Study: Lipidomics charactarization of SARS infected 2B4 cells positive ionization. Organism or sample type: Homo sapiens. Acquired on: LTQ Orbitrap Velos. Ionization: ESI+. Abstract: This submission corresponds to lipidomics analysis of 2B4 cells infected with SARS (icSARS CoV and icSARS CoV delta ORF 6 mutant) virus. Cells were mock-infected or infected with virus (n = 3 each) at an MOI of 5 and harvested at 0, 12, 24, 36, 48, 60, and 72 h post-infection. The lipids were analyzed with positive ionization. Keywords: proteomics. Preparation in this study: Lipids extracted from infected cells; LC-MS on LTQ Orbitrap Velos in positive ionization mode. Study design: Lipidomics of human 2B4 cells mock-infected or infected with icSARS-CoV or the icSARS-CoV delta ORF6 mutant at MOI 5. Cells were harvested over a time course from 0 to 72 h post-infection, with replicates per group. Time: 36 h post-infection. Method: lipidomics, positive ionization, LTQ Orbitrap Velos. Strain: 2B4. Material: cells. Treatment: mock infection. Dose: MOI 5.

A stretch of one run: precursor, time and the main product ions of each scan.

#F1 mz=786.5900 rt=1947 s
[
769.475 : 3
768.589 : 23
645.513 : 16
632.643 : 3
601.534 : 19
522.421 : 4
184.018 : 100
]

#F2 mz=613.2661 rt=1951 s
[
596.188 : 100
339.980 : 16
239.171 : 42
]

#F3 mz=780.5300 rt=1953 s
[
762.560 : 4
639.526 : 4
548.349 : 10
547.355 : 19
529.385 : 4
186.002 : 8
185.003 : 21
183.997 : 100
]

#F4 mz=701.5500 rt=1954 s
[
683.558 : 15
642.416 : 30
641.426 : 3
518.427 : 4
497.353 : 3
184.026 : 100
]

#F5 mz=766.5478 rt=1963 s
[
749.586 : 14
748.546 : 16
707.520 : 5
706.407 : 6
668.517 : 6
625.535 : 59
607.543 : 4
583.457 : 4
406.221 : 3
403.351 : 8
377.285 : 4
364.292 : 4
184.000 : 100
]

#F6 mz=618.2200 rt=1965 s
[
609.588 : 9
601.297 : 58
600.489 : 86
599.503 : 53
583.468 : 9
582.522 : 21
574.424 : 9
573.453 : 8
571.681 : 7
562.391 : 97
561.368 : 29
559.451 : 6
558.576 : 9
557.341 : 7
544.486 : 6
543.541 : 14
525.588 : 6
505.429 : 5
477.416 : 7
469.458 : 5
347.311 : 5
343.288 : 9
342.269 : 31
341.265 : 100
339.307 : 14
333.331 : 11
298.373 : 5
291.263 : 11
281.144 : 5
280.220 : 21
279.273 : 14
277.204 : 9
265.280 : 10
261.277 : 7
241.189 : 5
240.213 : 8
]

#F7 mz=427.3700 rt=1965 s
[
409.325 : 4
371.205 : 5
315.207 : 100
297.153 : 26
287.182 : 11
270.195 : 5
269.160 : 62
203.062 : 15
185.080 : 48
129.007 : 8
]

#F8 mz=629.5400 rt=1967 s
[
612.358 : 3
611.429 : 6
573.542 : 5
555.481 : 3
345.253 : 25
343.273 : 21
342.266 : 38
341.281 : 100
327.224 : 3
289.209 : 7
271.187 : 9
267.226 : 5
203.143 : 3
]

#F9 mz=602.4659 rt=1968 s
[
594.053 : 7
593.276 : 7
585.534 : 15
584.469 : 35
570.489 : 100
567.360 : 7
566.290 : 4
556.482 : 3
555.358 : 4
546.431 : 30
545.335 : 6
529.434 : 5
528.471 : 6
527.544 : 3
515.362 : 7
476.342 : 8
346.323 : 5
345.251 : 11
342.255 : 6
341.287 : 8
339.256 : 3
327.155 : 3
321.210 : 4
320.255 : 4
319.195 : 10
315.248 : 4
314.293 : 13
313.237 : 16
265.252 : 13
264.140 : 3
263.253 : 5
239.224 : 5
163.083 : 4
135.125 : 4
]

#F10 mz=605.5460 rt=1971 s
[
605.538 : 100
587.463 : 2
549.324 : 6
531.475 : 6
493.290 : 1
341.252 : 3
323.307 : 1
321.219 : 6
267.177 : 12
266.158 : 2
265.174 : 32
249.173 : 2
247.178 : 7
165.094 : 1
163.048 : 1
151.067 : 2
149.025 : 2
137.122 : 1
135.024 : 2
]

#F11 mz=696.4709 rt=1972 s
[
679.456 : 40
678.503 : 5
640.403 : 23
534.502 : 45
518.513 : 9
516.481 : 100
504.483 : 6
262.194 : 6
]

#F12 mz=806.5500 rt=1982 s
[
788.565 : 12
621.612 : 5
607.566 : 13
606.551 : 4
186.018 : 6
184.997 : 21
184.014 : 100
]

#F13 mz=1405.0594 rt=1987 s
[
887.551 : 100
718.621 : 9
715.620 : 4
704.476 : 68
701.545 : 68
]

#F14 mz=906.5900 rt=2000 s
[
898.446 : 19
889.939 : 25
888.746 : 58
876.064 : 12
874.725 : 17
870.553 : 28
862.668 : 8
860.469 : 7
847.672 : 23
832.825 : 10
831.909 : 6
830.832 : 9
804.514 : 7
760.498 : 15
756.694 : 7
744.483 : 10
721.616 : 25
717.914 : 9
700.497 : 10
688.652 : 10
684.545 : 7
678.552 : 9
674.658 : 8
671.687 : 7
650.580 : 13
648.642 : 10
647.929 : 11
646.666 : 100
645.670 : 31
624.596 : 6
562.334 : 8
487.457 : 6
442.292 : 7
421.398 : 7
282.968 : 22
184.087 : 6
]

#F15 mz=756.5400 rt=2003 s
[
697.607 : 5
615.526 : 4
255.165 : 5
185.998 : 10
184.991 : 31
184.015 : 100
]

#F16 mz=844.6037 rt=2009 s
[
826.607 : 4
682.543 : 10
659.606 : 67
521.502 : 12
520.499 : 100
505.387 : 5
504.513 : 18
503.496 : 11
502.480 : 95
490.491 : 6
265.184 : 7
264.203 : 88
]

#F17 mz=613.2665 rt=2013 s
[
596.158 : 100
557.346 : 5
339.981 : 15
239.182 : 40
]

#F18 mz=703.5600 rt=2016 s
[
685.669 : 23
186.095 : 6
185.117 : 19
184.033 : 100
]

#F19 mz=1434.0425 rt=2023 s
[
1374.855 : 5
913.549 : 7
887.679 : 8
744.644 : 12
730.544 : 100
718.606 : 13
704.532 : 89
]

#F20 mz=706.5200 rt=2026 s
[
186.002 : 12
185.000 : 28
184.005 : 100
]

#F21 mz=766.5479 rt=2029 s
[
749.559 : 23
748.509 : 28
707.525 : 9
706.450 : 7
679.471 : 58
668.593 : 4
626.445 : 4
625.515 : 95
624.527 : 5
623.493 : 6
583.389 : 3
406.367 : 3
403.348 : 18
392.288 : 4
377.273 : 4
375.254 : 12
364.304 : 7
185.003 : 6
183.997 : 100
]

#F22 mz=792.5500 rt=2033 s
[
774.636 : 4
651.545 : 5
607.574 : 100
606.581 : 19
605.565 : 13
183.994 : 35
]

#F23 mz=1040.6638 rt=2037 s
[
1023.761 : 3
1022.667 : 100
878.594 : 6
860.656 : 12
554.678 : 5
536.503 : 19
]

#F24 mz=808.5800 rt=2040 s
[
791.661 : 3
790.572 : 76
762.597 : 5
749.539 : 4
678.470 : 8
677.464 : 4
667.539 : 6
666.434 : 9
650.461 : 38
649.444 : 23
648.439 : 4
623.554 : 4
621.442 : 13
537.301 : 9
482.332 : 21
184.997 : 6
184.004 : 100
]

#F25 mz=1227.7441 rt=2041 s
[
1210.630 : 18
1209.739 : 100
1192.630 : 10
1165.013 : 12
1154.824 : 43
1154.000 : 18
1098.676 : 43
1097.812 : 25
1091.645 : 9
1065.755 : 8
1047.772 : 13
1046.876 : 9
1042.694 : 60
1041.671 : 20
1024.638 : 56
1006.718 : 78
990.851 : 15
986.613 : 50
985.679 : 25
968.559 : 21
930.584 : 36
929.516 : 13
903.816 : 9
900.671 : 14
862.618 : 15
850.627 : 9
844.743 : 42
802.989 : 13
788.560 : 10
753.518 : 32
750.527 : 10
676.216 : 12
581.443 : 9
538.500 : 9
520.625 : 26
366.152 : 20
]

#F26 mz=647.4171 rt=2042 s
[
647.418 : 63
591.356 : 100
535.294 : 76
479.231 : 12
]

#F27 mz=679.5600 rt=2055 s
[
662.418 : 3
661.448 : 90
624.054 : 5
623.375 : 100
607.391 : 6
605.401 : 6
595.405 : 28
567.331 : 13
185.997 : 8
185.018 : 25
184.012 : 95
]

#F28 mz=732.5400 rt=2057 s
[
186.023 : 11
185.001 : 25
184.010 : 100
]

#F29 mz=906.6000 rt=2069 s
[
900.269 : 16
897.943 : 43
889.795 : 37
888.631 : 83
871.766 : 18
870.631 : 10
847.740 : 21
846.616 : 9
786.850 : 10
769.219 : 8
687.599 : 6
684.713 : 6
674.434 : 11
664.609 : 11
655.598 : 7
648.456 : 27
646.468 : 100
645.609 : 7
635.663 : 7
634.013 : 21
624.586 : 6
623.542 : 12
620.217 : 9
607.769 : 9
606.764 : 9
605.673 : 23
590.247 : 6
577.077 : 8
569.579 : 10
560.507 : 7
466.428 : 7
413.290 : 10
387.225 : 14
287.009 : 14
282.970 : 23
244.237 : 7
]

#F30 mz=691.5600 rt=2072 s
[
186.076 : 13
185.075 : 27
184.072 : 100
]
